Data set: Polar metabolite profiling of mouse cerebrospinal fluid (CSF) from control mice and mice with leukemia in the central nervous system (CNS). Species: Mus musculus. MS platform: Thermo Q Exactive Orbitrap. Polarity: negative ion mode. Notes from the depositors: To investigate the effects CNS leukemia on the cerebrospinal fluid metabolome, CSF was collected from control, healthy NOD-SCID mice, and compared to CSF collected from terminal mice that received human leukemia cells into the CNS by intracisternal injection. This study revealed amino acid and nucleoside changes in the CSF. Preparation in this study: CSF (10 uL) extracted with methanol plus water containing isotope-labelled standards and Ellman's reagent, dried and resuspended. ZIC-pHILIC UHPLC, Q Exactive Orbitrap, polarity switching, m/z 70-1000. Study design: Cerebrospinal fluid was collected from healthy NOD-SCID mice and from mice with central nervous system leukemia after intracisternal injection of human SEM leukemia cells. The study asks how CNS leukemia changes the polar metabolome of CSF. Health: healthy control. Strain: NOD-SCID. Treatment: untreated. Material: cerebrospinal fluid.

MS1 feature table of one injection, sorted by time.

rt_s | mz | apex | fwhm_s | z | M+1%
436 | 333.046 | 1.4e6 | 11 | - | -
436 | 274.057 | 1.3e6 | 14 | - | -
436 | 287.008 | 1.3e6 | 5 | - | -
436 | 273.073 | 1.3e6 | 14 | - | -
436 | 317.052 | 1.2e6 | 14 | - | -
436 | 376.058 | 1.1e6 | 4 | - | -
436 | 271.046 | 1.1e6 | 13 | - | -
436 | 255.062 | 1.1e6 | 8 | - | -
436 | 345.047 | 1.0e6 | 25 | - | -
436 | 132.030 | 9.8e5 | 13 | - | -
436 | 308.071 | 9.3e5 | 12 | - | -
436 | 223.046 | 9.2e5 | 5 | - | -
436 | 215.068 | 9.1e5 | 10 | - | -
436 | 246.014 | 9.1e5 | 5 | - | -
436 | 255.015 | 9.1e5 | 8 | - | -
436 | 430.067 | 9.0e5 | 7 | - | -
436 | 225.041 | 8.0e5 | 13 | - | -
436 | 292.068 | 7.9e5 | 10 | - | -
436 | 369.047 | 7.8e5 | 12 | - | -
436 | 142.051 | 7.5e5 | 60 | - | -
436 | 276.042 | 7.1e5 | 8 | - | -
436 | 144.002 | 7.1e5 | 10 | - | -
436 | 536.108 | 7.1e5 | 5 | - | -
436 | 212.057 | 7.0e5 | 10 | - | -
436 | 74.992 | 6.8e5 | 8 | - | -
436 | 243.015 | 6.7e5 | 12 | - | -
436 | 327.036 | 6.6e5 | 8 | - | -
436 | 331.048 | 6.5e5 | 8 | - | -
436 | 227.020 | 6.5e5 | 14 | - | -
436 | 365.072 | 6.5e5 | 6 | - | -
436 | 228.052 | 6.5e5 | 10 | - | -
436 | 244.046 | 6.4e5 | 13 | - | -
436 | 198.041 | 6.4e5 | 19 | - | -
436 | 168.030 | 6.3e5 | 8 | - | -
436 | 251.997 | 5.9e5 | 6 | - | -
436 | 313.020 | 5.6e5 | 6 | - | -
436 | 354.068 | 5.5e5 | 5 | - | -
436 | 332.043 | 5.4e5 | 10 | - | -
436 | 475.090 | 5.2e5 | 8 | - | -
437 | 362.054 | 3.3e6 | 6 | 1 | 27
437 | 405.049 | 2.8e6 | 7 | 1 | 15
437 | 527.008 | 1.7e6 | 6 | 1 | 35
437 | 386.042 | 5.0e5 | 6 | - | -
438 | 289.038 | 2.4e6 | 7 | - | -
438 | 75.011 | 2.3e6 | 8 | - | -
438 | 332.031 | 2.0e6 | 7 | - | -
438 | 387.038 | 1.7e6 | 5 | - | -
438 | 244.015 | 1.7e6 | 7 | - | -
438 | 241.021 | 8.6e5 | 11 | - | -
438 | 401.054 | 7.5e5 | 6 | - | -
438 | 112.040 | 6.5e5 | 37 | - | -
438 | 299.041 | 6.2e5 | 25 | - | -
438 | 288.041 | 6.0e5 | 6 | - | -
438 | 284.042 | 5.3e5 | 8 | - | -
438 | 404.052 | 5.1e5 | 10 | - | -
438 | 114.020 | 5.1e5 | 22 | - | -
438 | 223.083 | 4.9e5 | 6 | - | -
438 | 360.065 | 4.7e5 | 14 | - | -
438 | 355.053 | 4.6e5 | 5 | - | -
439 | 505.065 | 3.8e6 | 6 | 1 | 17
439 | 463.054 | 3.1e6 | 10 | - | -
439 | 309.083 | 1.1e6 | 15 | - | -
439 | 504.067 | 9.1e5 | 6 | - | -
439 | 259.027 | 4.8e5 | 8 | - | -
439 | 323.026 | 5.6e6 | 5 | 1 | 10
439 | 353.037 | 5.4e6 | 12 | 1 | 16
439 | 330.016 | 5.2e6 | 5 | - | -
439 | 327.960 | 4.1e6 | 10 | 1 | 16
439 | 71.014 | 3.9e6 | 19 | - | -
439 | 245.030 | 3.5e6 | 24 | - | -
439 | 433.044 | 2.3e6 | 7 | 1 | 19
439 | 277.020 | 2.0e6 | 6 | - | -
439 | 230.011 | 1.9e6 | 13 | - | -
439 | 298.003 | 1.6e6 | 13 | - | -
439 | 205.036 | 1.3e6 | 17 | - | -
439 | 556.983 | 1.2e6 | 10 | - | -
439 | 403.033 | 8.5e5 | 8 | - | -
439 | 330.028 | 7.6e5 | 5 | - | -
439 | 393.068 | 7.1e5 | 18 | - | -
439 | 462.057 | 7.0e5 | 11 | - | -
439 | 376.033 | 6.8e5 | 8 | - | -
439 | 317.033 | 6.0e5 | 6 | - | -
439 | 230.067 | 5.8e5 | 7 | - | -
439 | 375.038 | 5.8e5 | 13 | - | -
439 | 477.070 | 5.1e5 | 19 | - | -
439 | 139.051 | 4.6e5 | 6 | - | -
441 | 171.041 | 3.0e6 | 16 | - | -
441 | 289.029 | 2.0e6 | 14 | - | -
441 | 152.996 | 1.7e6 | 13 | - | -
441 | 104.035 | 7.1e5 | 16 | - | -
441 | 184.062 | 5.5e5 | 29 | - | -
441 | 289.021 | 5.1e5 | 4 | - | -
441 | 161.046 | 5.0e5 | 10 | - | -
442 | 360.026 | 5.1e6 | 9 | - | -
442 | 275.022 | 3.7e6 | 7 | - | -
442 | 138.986 | 3.3e6 | 10 | - | -
442 | 535.075 | 2.3e6 | 8 | 1 | 25
442 | 120.070 | 2.1e6 | 21 | - | -
442 | 159.030 | 2.1e6 | 22 | - | -
442 | 279.036 | 1.9e6 | 12 | - | -
